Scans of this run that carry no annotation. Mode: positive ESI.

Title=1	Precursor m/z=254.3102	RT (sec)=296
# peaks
  107.0450(642)
  121.0993(945)
  155.0759(999)
  163.0756(803)
  202.1195(285)
  210.0173(696)
  214.8374(607)
  217.1205(446)
  219.1845(874)
  225.2428(999)
  234.1497(767)
  235.1282(856)
  237.1831(696)
  239.1669(803)

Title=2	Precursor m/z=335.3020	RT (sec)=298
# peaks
  124.9924(789)
  131.0852(578)
  136.0037(631)
  151.0067(754)
  177.1954(438)
  181.0249(631)
  181.1266(911)
  197.1487(613)
  223.0963(771)
  228.9477(473)
  235.1586(683)
  243.9138(420)
  244.0444(456)
  245.2239(648)
  251.1077(859)
  255.0551(964)
  256.1623(526)
  261.1804(736)
  263.2426(543)
  276.1232(806)
  288.2565(561)
  289.0306(789)
  298.2726(456)
  315.1963(736)
  316.2753(578)
  332.7010(403)
  333.2029(999)
  335.2982(666)

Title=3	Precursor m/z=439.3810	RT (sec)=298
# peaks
  98.0656(543)
  107.0408(735)
  107.0861(558)
  133.0955(543)
  170.0612(543)
  175.0695(676)
  193.1210(690)
  196.9643(617)
  213.1170(558)
  223.0814(573)
  237.1799(838)
  245.1990(705)
  285.1231(602)
  289.1014(632)
  305.1875(808)
  307.1861(573)
  318.1850(676)
  321.2057(690)
  323.2541(661)
  325.1406(602)
  335.1810(646)
  352.1576(676)
  360.2263(602)
  364.0699(573)
  393.2013(588)
  421.1516(661)
  437.2190(999)
  437.3073(676)

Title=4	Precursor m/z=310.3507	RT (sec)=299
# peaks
  102.9991(711)
  124.9881(728)
  137.0615(897)
  148.0889(728)
  152.1163(965)
  159.0707(745)
  167.1800(762)
  179.1101(711)
  180.1182(592)
  182.1643(660)
  189.0685(999)
  194.0704(779)
  237.2195(592)
  249.0997(643)
  263.1196(847)
  265.8736(897)
  266.0683(660)
  272.8788(660)
  274.1854(609)
  277.1025(626)
  288.0569(812)
  290.1647(694)
  291.1587(982)
  293.2062(576)
  296.1645(711)
  308.1456(796)
  308.1966(779)
  308.2407(728)

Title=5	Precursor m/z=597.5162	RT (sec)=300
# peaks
  143.1069(623)
  187.0986(610)
  193.0434(584)
  195.0919(558)
  215.0704(636)
  227.1278(584)
  228.2675(675)
  253.1580(713)
  275.1153(493)
  293.2268(688)
  301.1611(584)
  310.2774(701)
  317.1101(493)
  343.2100(649)
  352.2265(519)
  440.2913(493)
  484.0543(597)
  491.2696(480)
  493.3403(571)
  523.0693(493)
  556.3494(506)
  559.3762(584)
  563.3408(545)
  569.1036(649)
  580.4048(519)
  594.3408(506)
  595.3429(999)
  595.3966(519)

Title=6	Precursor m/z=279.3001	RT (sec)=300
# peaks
  119.0863(86)
  121.1012(53)
  125.0905(96)
  125.1283(26)
  148.0623(41)
  158.1135(63)
  165.9037(77)
  199.0670(59)
  221.0943(96)
  233.2276(98)
  233.9728(45)
  236.0777(79)
  243.7613(90)
  259.2029(88)
  263.0970(75)
  263.1551(55)
  277.1370(999)
  277.1754(214)
  277.2099(55)
  277.2582(65)

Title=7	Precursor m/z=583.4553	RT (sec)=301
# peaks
  135.0029(459)
  158.0960(591)
  161.1379(449)
  165.0922(530)
  178.0598(530)
  197.1149(479)
  233.1122(500)
  322.0118(438)
  323.7639(438)
  337.1909(479)
  384.0337(408)
  398.2518(418)
  400.2438(418)
  406.2254(622)
  412.1828(469)
  414.6589(469)
  421.2246(459)
  477.1445(449)
  481.6975(459)
  482.5539(612)
  493.1194(438)
  508.2307(591)
  537.9968(418)
  552.7834(479)
  564.7684(520)
  568.3729(418)
  581.2329(428)
  581.3242(999)

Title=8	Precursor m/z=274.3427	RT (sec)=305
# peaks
  117.9487(156)
  121.1053(174)
  123.1151(178)
  137.1148(161)
  141.0833(49)
  148.1152(138)
  163.1061(161)
  171.0378(187)
  173.0056(112)
  176.1395(152)
  183.8981(116)
  184.9948(143)
  197.1899(165)
  207.0625(227)
  211.2042(192)
  226.2529(245)
  234.1488(187)
  238.2535(326)
  239.2029(245)
  246.9900(219)
  256.0850(125)
  256.2620(999)
  256.7509(85)
  257.1975(174)
  257.2659(664)
  272.1851(112)

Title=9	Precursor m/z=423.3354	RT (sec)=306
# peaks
  82.0074(403)
  123.0886(414)
  163.1468(383)
  191.1070(403)
  226.9881(444)
  252.1263(464)
  256.0022(494)
  257.1337(403)
  267.1562(454)
  271.1913(454)
  276.1388(535)
  281.0710(393)
  295.1613(414)
  298.1945(454)
  313.2024(454)
  329.1308(444)
  340.9826(393)
  346.1018(515)
  357.1574(434)
  361.1661(454)
  398.8905(444)
  401.1590(575)
  407.2759(444)
  420.2686(393)
  420.7501(464)
  421.1256(403)
  421.2136(393)
  421.2535(999)

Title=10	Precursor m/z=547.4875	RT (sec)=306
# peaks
  91.0502(438)
  123.0357(495)
  125.0970(428)
  165.0856(447)
  171.1029(504)
  206.0873(561)
  217.0033(504)
  217.1408(428)
  245.1516(542)
  263.1224(523)
  276.2018(523)
  293.1718(523)
  359.2384(799)
  360.2427(561)
  369.2202(818)
  387.2365(590)
  389.2486(609)
  403.2064(428)
  463.2074(761)
  526.2863(476)
  526.4918(523)
  527.2088(447)
  529.3336(999)
  530.3402(599)
  541.6575(514)
  541.8474(514)
  545.3384(618)
  545.5640(523)

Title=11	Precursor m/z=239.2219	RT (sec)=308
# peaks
  139.9535(224)
  144.0867(207)
  170.0660(809)
  177.1326(758)
  181.1208(603)
  208.0890(999)
  221.1562(724)
  223.1700(689)
  237.1548(586)

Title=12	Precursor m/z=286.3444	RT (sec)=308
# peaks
  107.9690(235)
  109.0988(69)
  116.0590(327)
  117.1054(224)
  117.1204(178)
  117.1549(103)
  131.9247(253)
  159.0630(299)
  166.0727(241)
  178.0436(195)
  187.1746(327)
  199.9492(339)
  205.1372(224)
  215.0905(230)
  225.1482(121)
  227.1292(212)
  261.2858(253)
  268.2047(161)
  268.2643(999)
  269.1538(241)
  269.3008(178)
  270.9523(178)
  279.2560(270)
  281.8691(121)
  283.8604(86)
  284.1857(184)

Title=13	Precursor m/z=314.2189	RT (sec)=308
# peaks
  97.0649(827)
  123.1152(844)
  126.0983(810)
  143.0281(758)
  157.1264(706)
  169.0813(723)
  174.0779(792)
  188.0059(982)
  193.0486(758)
  208.0058(810)
  225.2169(758)
  227.0692(810)
  241.0717(723)
  251.1922(741)
  252.0318(810)
  254.2508(999)
  274.1685(672)
  276.8339(723)
  277.2207(775)
  278.2162(965)
  281.2648(689)
  289.7916(723)
  294.1198(827)
  294.2495(810)
  296.1846(689)
  296.2394(758)
  297.1985(723)
  299.2575(775)

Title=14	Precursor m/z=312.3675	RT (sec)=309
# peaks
  111.0004(404)
  112.9206(383)
  113.0708(627)
  133.0629(468)
  138.0834(393)
  151.0697(361)
  161.1324(361)
  166.0494(521)
  193.1535(500)
  203.1837(670)
  207.0825(489)
  220.0653(595)
  221.1885(393)
  247.2182(372)
  249.0739(457)
  251.2014(372)
  252.9738(500)
  254.2413(489)
  259.1317(500)
  261.1859(468)
  272.0931(478)
  279.2291(999)
  279.2956(404)
  281.2111(584)
  292.1911(372)
  294.2768(617)
  295.1305(510)
  295.3082(680)

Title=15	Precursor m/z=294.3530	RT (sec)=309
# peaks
  116.9997(200)
  135.0743(232)
  140.0075(227)
  143.0875(211)
  145.9509(259)
  157.0988(238)
  160.1336(999)
  161.1385(194)
  163.1086(243)
  168.1251(157)
  170.1644(27)
  172.9270(92)
  194.1282(108)
  203.9986(232)
  211.9848(162)
  223.1460(254)
  236.9799(167)
  261.2277(351)
  270.3006(205)
  276.2710(146)
  279.2258(270)
  281.0376(65)

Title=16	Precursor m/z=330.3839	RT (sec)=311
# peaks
  82.0848(233)
  94.0671(253)
  105.0670(273)
  123.0466(366)
  193.1008(266)
  195.0997(280)
  205.0628(273)
  207.2113(366)
  210.9430(146)
  223.1073(320)
  228.2398(300)
  232.1100(186)
  251.1508(220)
  254.9937(340)
  259.1893(240)
  264.2627(233)
  265.2470(266)
  276.2081(266)
  276.2709(186)
  279.2157(240)
  285.2799(266)
  290.1503(346)
  294.2762(999)
  295.2859(326)
  296.2852(366)
  310.2756(333)
  312.2823(619)
  328.2215(253)

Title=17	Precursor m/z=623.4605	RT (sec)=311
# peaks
  167.1126(410)
  171.1053(494)
  200.0052(410)
  200.8560(421)
  204.0923(515)
  204.1805(410)
  213.0668(442)
  221.1322(463)
  263.1543(452)
  280.1675(631)
  302.1556(494)
  335.0813(389)
  339.1220(452)
  362.1649(421)
  369.3421(442)
  393.2195(410)
  415.1319(631)
  419.2450(452)
  423.1737(557)
  521.2081(526)
  531.2044(515)
  542.6577(389)
  589.4120(442)
  605.8488(684)
  609.3510(463)
  616.7560(505)
  621.3527(399)
  621.4174(999)

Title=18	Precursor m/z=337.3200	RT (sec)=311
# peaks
  86.8651(164)
  151.0403(545)
  178.9073(599)
  205.0799(709)
  208.1203(672)
  217.8481(563)
  226.9999(909)
  246.9992(763)
  247.9978(709)
  273.1115(690)
  275.1673(636)
  281.1709(690)
  296.2150(236)
  297.6757(436)
  300.2596(527)
  305.6661(981)
  307.6733(763)
  322.9006(999)
  335.1396(618)
  335.1772(581)
  335.2116(836)
  335.2525(291)
  335.2962(872)

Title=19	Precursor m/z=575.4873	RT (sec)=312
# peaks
  162.9513(103)
  227.1272(612)
  245.1374(411)
  249.1527(147)
  332.1523(101)
  351.2499(125)
  369.2252(496)
  369.2626(149)
  370.2313(103)
  387.2379(999)
  388.2388(240)
  397.2202(328)
  415.2307(699)
  416.2421(269)
  417.2450(151)
  441.2682(136)
  510.5833(111)
  519.3268(146)
  537.3541(107)
  539.3207(544)
  540.3200(343)
  541.3209(155)
  546.8243(111)
  556.3605(111)
  557.3337(734)
  558.3384(122)
  573.3052(118)
  573.3427(123)

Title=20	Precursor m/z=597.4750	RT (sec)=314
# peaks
  211.0907(287)
  212.0951(273)
  213.0728(287)
  224.1341(280)
  227.1324(287)
  268.1460(410)
  289.7610(273)
  294.1504(280)
  330.1642(295)
  338.2069(287)
  394.9620(280)
  397.2391(316)
  407.2481(359)
  411.2361(331)
  424.3170(302)
  428.8296(381)
  461.3165(316)
  495.2639(309)
  514.2227(381)
  537.2761(280)
  551.7584(445)
  558.2416(280)
  565.2828(323)
  565.2973(309)
  570.0524(323)
  571.3169(331)
  594.3326(359)
  595.3438(999)

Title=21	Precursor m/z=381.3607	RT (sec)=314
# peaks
  97.0982(550)
  121.1010(666)
  141.0526(716)
  157.1015(732)
  158.0832(699)
  169.0787(999)
  199.0723(799)
  203.1385(433)
  209.0517(865)
  211.0473(383)
  223.1224(366)
  225.1051(200)
  237.0995(632)
  252.0759(683)
  253.1829(600)
  262.0067(383)
  268.1720(849)
  295.2025(716)
  306.1398(816)
  307.1817(782)
  332.2175(616)
  339.2103(500)
  359.6515(233)
  361.2722(865)
  364.2094(566)
  365.2734(583)
  379.2012(749)

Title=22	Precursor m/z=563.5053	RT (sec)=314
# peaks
  123.0798(425)
  158.9601(385)
  203.1357(393)
  205.0432(362)
  251.1164(377)
  263.2160(385)
  275.1182(409)
  279.1529(370)
  288.1442(330)
  316.0863(370)
  339.1957(496)
  355.2115(417)
  374.2191(346)
  376.2620(425)
  391.1235(385)
  434.2695(401)
  448.2636(425)
  474.0409(393)
  486.2625(393)
  501.3182(346)
  506.2310(409)
  507.2479(409)
  513.0276(377)
  518.7993(393)
  561.1981(385)
  561.2986(535)
  561.3369(999)
  561.3694(362)

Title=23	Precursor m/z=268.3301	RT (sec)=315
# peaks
  123.1218(931)
  151.1971(169)
  165.0587(796)
  191.8946(322)
  207.1027(762)
  207.1542(711)
  209.0775(660)
  213.0118(186)
  221.1531(508)
  222.1159(999)
  234.1581(694)
  238.2561(830)
  239.2461(627)
  239.2707(271)
  246.9870(508)
  248.1047(745)
  250.1142(677)
  250.2567(711)

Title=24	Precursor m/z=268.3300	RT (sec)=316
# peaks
  76.9364(525)
  111.0760(644)
  115.1007(830)
  117.0365(660)
  163.9970(660)
  164.2035(593)
  187.1093(999)
  198.1217(728)
  203.1443(711)
  204.1183(881)
  205.1972(711)
  227.0783(728)
  228.1350(593)
  228.1891(677)
  238.2532(914)
  250.2533(864)
  251.2427(813)
  252.1993(491)
  264.1371(305)
  266.1816(610)
  266.2108(237)

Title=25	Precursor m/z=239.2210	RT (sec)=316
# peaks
  138.0556(736)
  145.0965(350)
  157.0791(771)
  162.8879(631)
  172.0152(736)
  179.1472(753)
  181.1262(561)
  201.1582(543)
  212.1271(999)
  220.0096(666)
  223.2028(806)
  224.1581(175)
  226.1257(543)
  226.8025(596)
  237.1457(508)
  237.2131(140)

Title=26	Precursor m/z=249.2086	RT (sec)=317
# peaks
  120.0872(745)
  177.1261(552)
  178.0569(865)
  182.9599(492)
  197.9985(477)
  207.1315(805)
  222.1991(999)
  227.0814(761)
  245.0770(402)
  247.0858(611)

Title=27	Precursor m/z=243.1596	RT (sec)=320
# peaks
  137.1312(950)
  149.0467(122)
  183.1429(999)
  197.1091(950)
  211.1283(804)
  217.1939(707)
  225.1840(926)

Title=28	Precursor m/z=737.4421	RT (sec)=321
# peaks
  141.0691(524)
  167.1102(549)
  177.0539(562)
  233.0084(512)
  233.1543(500)
  293.2092(512)
  295.1511(512)
  338.0787(574)
  347.0168(612)
  353.2049(512)
  371.2647(562)
  376.2156(574)
  405.2747(524)
  409.6649(624)
  411.2331(500)
  415.2256(549)
  421.1748(587)
  518.8898(624)
  525.2459(574)
  547.2988(524)
  575.3906(512)
  712.5227(637)
  715.6334(500)
  717.3964(574)
  733.3777(899)
  734.9520(512)
  735.4265(674)
  735.4785(999)

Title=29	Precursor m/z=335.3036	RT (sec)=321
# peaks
  81.1142(758)
  116.0193(86)
  129.9913(655)
  134.9819(706)
  137.0706(775)
  143.9410(775)
  151.1212(620)
  154.1647(517)
  161.8228(982)
  178.7824(672)
  187.0547(672)
  189.8355(689)
  193.1563(723)
  216.9095(482)
  233.9388(706)
  255.9258(586)
  261.1024(999)
  276.0430(413)
  282.0995(603)
  290.1336(723)
  293.1717(775)
  301.2676(276)
  315.1600(947)
  315.2201(741)
  317.1201(500)
  318.2118(706)
  333.1466(620)
  333.2097(482)

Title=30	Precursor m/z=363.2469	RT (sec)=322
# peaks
  98.9857(571)
  112.0722(742)
  121.0681(771)
  127.0766(642)
  142.0682(414)
  148.1273(485)
  161.0390(599)
  207.0969(385)
  235.0876(585)
  241.9715(628)
  249.1463(442)
  252.1106(657)
  275.2006(599)
  297.2641(614)
  302.2873(542)
  319.1431(999)
  323.1297(500)
  324.6696(414)
  325.1610(328)
  328.7014(328)
  342.9660(457)
  343.1245(528)
  344.3087(728)
  347.2170(243)
  360.9015(728)
  361.1284(571)
  361.2079(785)

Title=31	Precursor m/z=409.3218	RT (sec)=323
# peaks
  112.9925(342)
  121.0725(350)
  123.0158(410)
  127.8629(342)
  151.1089(418)
  177.0571(444)
  199.0609(325)
  209.1465(316)
  210.1232(418)
  221.8460(325)
  233.9418(299)
  258.0503(376)
  262.0195(367)
  295.1340(307)
  306.1536(393)
  315.1918(418)
  324.1643(307)
  343.1724(316)
  345.1946(470)
  353.1039(350)
  369.1589(401)
  380.2014(435)
  388.1461(325)
  391.2414(359)
  391.2887(564)
  402.6909(401)
  404.2137(453)
  407.2395(999)

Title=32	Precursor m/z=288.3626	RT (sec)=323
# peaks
  86.9561(69)
  112.9185(73)
  138.0274(94)
  142.1275(75)
  159.9475(94)
  174.1329(82)
  189.1234(77)
  193.9952(88)
  209.2041(111)
  215.0000(71)
  217.0854(96)
  217.9276(77)
  220.8218(98)
  220.9283(86)
  226.2449(96)
  233.0966(121)
  234.0850(82)
  240.2906(82)
  249.1400(75)
  251.1952(73)
  252.2695(226)
  252.7303(96)
  253.2620(84)
  270.2770(999)
  271.1160(113)
  271.2817(157)
  272.2870(86)
  273.2104(102)

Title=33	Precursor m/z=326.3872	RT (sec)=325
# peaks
  98.1244(286)
  102.0440(230)
  111.0906(280)
  119.0145(293)
  120.0784(259)
  130.1071(328)
  141.0526(230)
  153.1313(377)
  171.1368(265)
  172.9952(272)
  181.0431(251)
  183.0756(321)
  243.0531(265)
  243.1927(238)
  248.2364(328)
  254.1083(496)
  264.1078(293)
  265.1409(363)
  267.2604(573)
  268.2633(259)
  280.2145(356)
  283.1860(461)
  284.2829(286)
  285.2813(601)
  308.2909(999)
  309.2079(272)
  309.3105(251)
  318.1735(342)

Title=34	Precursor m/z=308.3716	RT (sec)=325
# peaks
  112.9884(600)
  124.0819(528)
  130.0821(742)
  149.0977(999)
  149.1852(243)
  151.0699(300)
  177.0916(228)
  178.0913(471)
  185.0220(557)
  191.1071(457)
  193.1283(714)
  195.0944(543)
  229.9991(214)
  238.0934(685)
  243.0500(400)
  243.0872(600)
  245.0613(842)
  245.1921(700)
  255.2038(514)
  263.1999(400)
  265.9153(457)
  266.1360(285)
  266.2107(500)
  276.2656(628)
  278.2856(642)
  288.2658(600)
  290.7272(357)
  291.1892(557)

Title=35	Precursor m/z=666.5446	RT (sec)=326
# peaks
  181.0886(582)
  195.0999(656)
  227.1261(686)
  256.1934(686)
  300.8396(641)
  355.0511(821)
  366.2992(791)
  381.2150(597)
  392.1317(582)
  412.6751(805)
  414.1519(656)
  427.6684(985)
  435.5103(716)
  465.3213(731)
  497.1434(746)
  531.3611(612)
  549.3627(597)
  585.8481(612)
  592.3730(612)
  604.1904(612)
  614.2589(656)
  615.3048(597)
  620.7910(850)
  622.1700(626)
  634.9713(701)
  652.3881(686)
  664.3305(641)
  664.3937(999)

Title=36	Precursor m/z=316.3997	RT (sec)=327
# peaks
  86.1139(635)
  111.1137(619)
  133.1066(777)
  147.0107(714)
  147.1145(507)
  156.1080(222)
  160.0055(333)
  164.2035(492)
  171.0822(904)
  221.1888(539)
  238.1886(635)
  245.2234(698)
  254.1021(476)
  263.2452(381)
  271.1522(999)
  279.8283(539)
  280.2379(872)
  282.2535(587)
  291.8310(301)
  296.2326(619)
  299.2473(936)
  307.8658(317)
  308.0579(539)
  314.3448(507)

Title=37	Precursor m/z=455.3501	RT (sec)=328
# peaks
  105.0671(808)
  114.1440(720)
  149.0078(735)
  151.1065(647)
  153.0870(720)
  173.0659(588)
  179.0992(691)
  183.1186(559)
  215.1751(573)
  238.1240(588)
  254.1463(720)
  257.1497(793)
  292.8890(661)
  300.1634(808)
  301.0984(661)
  301.1813(588)
  305.1657(632)
  323.2336(573)
  351.1399(838)
  358.2038(603)
  366.6552(573)
  370.6745(676)
  374.2191(838)
  381.3509(676)
  401.1990(999)
  409.2704(617)
  448.2383(573)
  453.2893(705)

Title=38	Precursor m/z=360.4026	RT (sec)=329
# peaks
  123.0400(646)
  127.1146(427)
  132.0982(488)
  132.1211(743)
  133.0950(646)
  140.9603(658)
  162.9460(402)
  163.0553(451)
  187.0083(463)
  207.0738(475)
  207.1741(585)
  209.1234(719)
  217.1409(548)
  226.9520(402)
  233.8535(451)
  238.9874(390)
  255.2285(646)
  273.2793(463)
  275.1608(999)
  281.0742(427)
  283.0794(536)
  302.1349(402)
  307.2562(622)
  319.1855(573)
  337.6579(414)
  341.1992(390)
  341.2985(439)
  358.6857(561)

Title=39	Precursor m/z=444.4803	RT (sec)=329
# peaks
  165.0841(561)
  180.9546(561)
  193.9147(449)
  199.1282(539)
  206.1328(449)
  213.1481(618)
  233.1085(494)
  239.1136(472)
  245.1140(415)
  246.0245(382)
  251.0626(348)
  251.1256(426)
  255.0001(393)
  285.0515(460)
  285.1791(449)
  305.0438(628)
  318.1661(516)
  325.2757(999)
  337.1069(449)
  341.8833(382)
  365.1590(550)
  382.1602(460)
  389.2639(303)
  391.2687(371)
  399.6935(303)
  425.3419(303)
  442.3133(359)
  442.3467(371)

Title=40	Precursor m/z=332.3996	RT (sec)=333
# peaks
  94.0613(186)
  105.0304(201)
  137.9220(160)
  141.8357(163)
  149.0197(125)
  149.0579(999)
  181.0830(152)
  227.2037(95)
  245.1325(133)
  247.0742(163)
  253.2110(182)
  265.2177(144)
  285.2092(144)
  294.2831(156)
  295.0516(175)
  296.3009(133)
  297.3050(201)
  314.2489(137)
  314.3018(137)
  315.3028(140)
  330.1661(179)
  330.2975(175)

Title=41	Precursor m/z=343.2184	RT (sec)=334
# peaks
  110.0693(678)
  111.1136(535)
  121.1009(802)
  123.0797(428)
  139.9180(749)
  157.0813(606)
  159.0100(482)
  179.1096(678)
  186.1250(731)
  214.9152(535)
  217.1936(820)
  252.1357(981)
  253.2491(749)
  277.2143(482)
  281.1776(428)
  300.1700(482)
  301.1706(874)
  305.1133(749)
  305.1689(428)
  308.2906(874)
  314.1114(678)
  319.1677(624)
  323.1152(482)
  340.2516(731)
  341.1698(535)
  341.2029(999)
  341.2489(946)
  341.3168(500)

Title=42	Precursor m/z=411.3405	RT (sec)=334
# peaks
  146.9984(809)
  149.1340(840)
  153.1360(729)
  172.8720(697)
  184.0756(634)
  195.1052(682)
  216.8477(697)
  227.1738(650)
  283.1430(697)
  290.8490(745)
  303.1595(809)
  329.1378(777)
  329.9470(650)
  330.0699(713)
  336.2333(793)
  337.2374(634)
  343.1869(999)
  344.0279(745)
  349.1775(713)
  351.2924(904)
  373.1839(761)
  376.2886(713)
  382.9960(650)
  391.2136(840)
  409.2076(729)
  409.2619(729)
  409.3746(872)
  411.3416(634)

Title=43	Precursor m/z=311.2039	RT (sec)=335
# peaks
  137.0937(569)
  142.9356(707)
  149.0537(599)
  151.0721(830)
  151.1479(907)
  153.0867(554)
  168.1121(677)
  181.0696(677)
  185.1299(692)
  193.0786(584)
  195.1385(723)
  205.2366(323)
  209.0974(492)
  212.0976(507)
  218.9154(861)
  231.2104(661)
  233.1448(753)
  235.0721(599)
  237.0998(707)
  239.0949(538)
  260.1608(630)
  275.2002(523)
  288.0897(584)
  293.2041(999)
  294.2114(277)
  309.1828(446)

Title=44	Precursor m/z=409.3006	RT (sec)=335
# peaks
  117.9594(766)
  128.1126(753)
  157.0862(454)
  221.1173(467)
  228.0533(805)
  242.2189(558)
  242.9472(467)
  272.0502(584)
  275.1276(701)
  287.0672(545)
  311.1348(376)
  329.1521(636)
  338.1954(571)
  343.1868(688)
  351.3520(623)
  354.1886(636)
  364.2201(506)
  366.1861(389)
  369.1011(467)
  369.3840(376)
  371.1760(506)
  390.0768(363)
  391.2646(999)
  393.3456(506)
  395.2144(402)
  403.1897(623)
  403.7013(376)
  407.2386(584)

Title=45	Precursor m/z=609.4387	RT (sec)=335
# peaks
  136.9423(284)
  145.1010(289)
  185.1245(188)
  187.1307(228)
  191.1040(183)
  197.0277(198)
  226.0863(213)
  235.1178(183)
  293.1372(289)
  311.1269(999)
  312.1262(228)
  327.2271(284)
  340.9124(228)
  342.2290(218)
  343.1284(679)
  359.2095(193)
  413.2082(269)
  451.2633(198)
  453.2484(188)
  519.1157(264)
  527.2856(203)
  547.2748(228)
  553.2963(203)
  591.3699(203)
  593.4041(198)
  595.3472(320)
  607.3149(299)
  607.3678(299)

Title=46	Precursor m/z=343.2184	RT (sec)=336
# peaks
  107.8447(97)
  135.0833(725)
  141.0003(435)
  165.8390(403)
  188.9068(628)
  193.0841(870)
  207.1423(193)
  221.7982(338)
  223.0149(918)
  240.2253(773)
  249.1866(999)
  280.1938(725)
  299.1122(500)
  300.1676(660)
  301.1606(596)
  302.1656(822)
  302.2072(709)
  303.3013(596)
  305.1199(677)
  305.2520(403)
  307.2682(709)
  308.3120(806)
  320.7762(692)
  323.0469(435)
  326.3097(500)
  330.6518(81)
  340.2585(741)
  341.1284(725)

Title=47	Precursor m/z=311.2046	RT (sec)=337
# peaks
  95.0481(792)
  98.8925(723)
  125.1234(706)
  142.9357(826)
  164.0755(809)
  175.1081(672)
  195.0939(654)
  217.0966(637)
  227.0506(620)
  251.1537(413)
  255.1047(982)
  262.1318(844)
  263.2057(706)
  265.2143(689)
  269.1075(327)
  273.1835(516)
  275.2000(758)
  277.2141(534)
  278.1724(741)
  278.2387(482)
  293.2126(620)
  294.2180(999)
  295.1095(706)
  295.8655(310)
  296.2935(534)
  301.0943(809)
  309.1232(413)
  309.1652(654)

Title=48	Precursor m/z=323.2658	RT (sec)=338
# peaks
  109.0612(270)
  110.9760(423)
  140.9508(350)
  146.9187(430)
  149.1291(233)
  187.1443(270)
  193.1285(350)
  222.9646(87)
  265.2469(321)
  267.2633(211)
  285.2820(999)
  289.1749(168)
  321.1972(343)
  321.2578(262)

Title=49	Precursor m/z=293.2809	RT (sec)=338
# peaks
  118.0740(333)
  127.1011(449)
  154.9364(302)
  160.1321(999)
  161.1399(379)
  167.0688(256)
  167.1409(209)
  202.9879(279)
  223.1340(433)
  223.8926(279)
  233.1510(333)
  235.1575(317)
  240.0590(294)
  254.1301(503)
  260.1255(263)
  267.0063(70)
  273.2101(101)
  273.2331(256)
  277.1348(256)
  277.1812(395)
  277.2076(348)
  291.1875(790)

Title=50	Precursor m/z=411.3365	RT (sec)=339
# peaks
  120.9849(762)
  131.0073(559)
  159.1205(593)
  207.1368(796)
  233.0477(559)
  233.1541(542)
  259.7374(576)
  265.1271(796)
  269.0359(864)
  294.1774(559)
  315.2304(576)
  323.1188(694)
  323.2333(525)
  324.2572(813)
  343.1206(762)
  343.8988(627)
  353.2345(542)
  358.1997(711)
  367.0817(660)
  369.1739(999)
  370.0308(694)
  373.2723(593)
  391.7530(643)
  395.2701(525)
  396.1964(576)
  404.1535(525)
  408.3849(542)
  409.3706(830)

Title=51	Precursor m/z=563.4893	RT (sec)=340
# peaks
  141.9519(338)
  217.1555(309)
  249.1398(281)
  251.1414(338)
  265.0688(309)
  305.1341(288)
  306.1082(352)
  315.2128(316)
  335.2197(302)
  339.8003(302)
  360.1758(288)
  363.2016(331)
  379.2512(324)
  381.2417(316)
  383.6934(295)
  401.0870(295)
  404.2535(359)
  408.2401(302)
  410.8455(471)
  436.6941(366)
  439.2635(316)
  447.2779(366)
  480.5613(309)
  491.2771(415)
  507.3056(366)
  520.3454(295)
  561.2462(345)
  561.3366(999)

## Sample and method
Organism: Homo sapiens
Mass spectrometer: maXis
Preparation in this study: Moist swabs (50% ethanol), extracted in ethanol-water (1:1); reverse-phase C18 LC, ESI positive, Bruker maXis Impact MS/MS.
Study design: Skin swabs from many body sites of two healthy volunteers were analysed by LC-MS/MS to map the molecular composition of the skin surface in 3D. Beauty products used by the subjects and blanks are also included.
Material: skin swab
Method: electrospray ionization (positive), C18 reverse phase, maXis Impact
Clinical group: healthy
Extract: ethanol-water (1:1)
Data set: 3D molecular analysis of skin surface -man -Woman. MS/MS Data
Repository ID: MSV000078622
